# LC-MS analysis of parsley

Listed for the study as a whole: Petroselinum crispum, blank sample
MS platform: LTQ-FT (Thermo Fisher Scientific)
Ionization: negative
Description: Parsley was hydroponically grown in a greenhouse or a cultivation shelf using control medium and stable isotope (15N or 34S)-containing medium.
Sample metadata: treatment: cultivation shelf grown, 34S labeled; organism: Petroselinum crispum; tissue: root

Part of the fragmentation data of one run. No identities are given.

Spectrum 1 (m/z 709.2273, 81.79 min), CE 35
over 30%: m/z 471.211 / 472.335 / 515.063 / 516.097
up to 5%: m/z 666.510

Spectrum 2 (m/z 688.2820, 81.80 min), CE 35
over 30%: m/z 359.220 / 601.327
5 to 30%: m/z 341.127 / 446.348 / 644.502

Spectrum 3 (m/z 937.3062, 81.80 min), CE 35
over 30%: m/z 800.284 / 801.410
5 to 30%: m/z 662.351 / 663.265 / 799.343

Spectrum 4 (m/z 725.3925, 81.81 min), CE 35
over 30%: m/z 241.118 / 255.241 / 391.323 / 531.274 / 553.464 / 571.391 / 679.153
5 to 30%: m/z 223.056 / 435.330 / 469.402 / 487.174 / 625.858 / 665.107 / 707.524

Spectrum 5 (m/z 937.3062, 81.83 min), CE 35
over 30%: m/z 800.338 / 801.332
5 to 30%: m/z 662.295 / 663.228 / 799.398

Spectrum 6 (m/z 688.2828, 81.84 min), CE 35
over 30%: m/z 359.182 / 601.416
5 to 30%: m/z 341.099 / 446.249 / 644.407

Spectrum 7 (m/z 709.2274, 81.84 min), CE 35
over 30%: m/z 472.369 / 473.317 / 517.264
5 to 30%: m/z 471.212 / 484.546 / 514.962 / 515.795 / 516.440 / 578.684 / 627.481 / 641.209 / 669.061 / 679.124 / 692.162

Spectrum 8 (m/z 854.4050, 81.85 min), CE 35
over 30%: m/z 308.071 / 733.695 / 808.181 / 839.142
5 to 30%: m/z 496.338 / 538.166 / 554.902 / 570.166 / 639.521 / 640.600 / 659.568 / 785.076 / 815.563 / 835.659

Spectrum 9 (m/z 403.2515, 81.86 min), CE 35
over 30%: m/z 339.207 / 357.236
5 to 30%: m/z 273.288 / 359.228 / 367.664 / 385.216

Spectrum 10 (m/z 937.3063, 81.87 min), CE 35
over 30%: m/z 800.393 / 801.327
5 to 30%: m/z 662.419 / 663.432 / 799.477

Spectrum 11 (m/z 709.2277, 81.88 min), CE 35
over 30%: m/z 471.211 / 473.247 / 515.100 / 516.213 / 517.268
5 to 30%: m/z 472.323 / 486.396 / 501.408 / 506.268 / 603.117 / 634.713 / 650.532 / 679.218 / 693.545

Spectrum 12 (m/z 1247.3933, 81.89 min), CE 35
over 30%: m/z 935.313 / 1099.434 / 1109.292 / 1127.162
5 to 30%: m/z 651.336 / 771.383 / 875.221 / 945.244 / 963.376 / 989.421 / 1055.419 / 1065.530 / 1081.526 / 1083.245
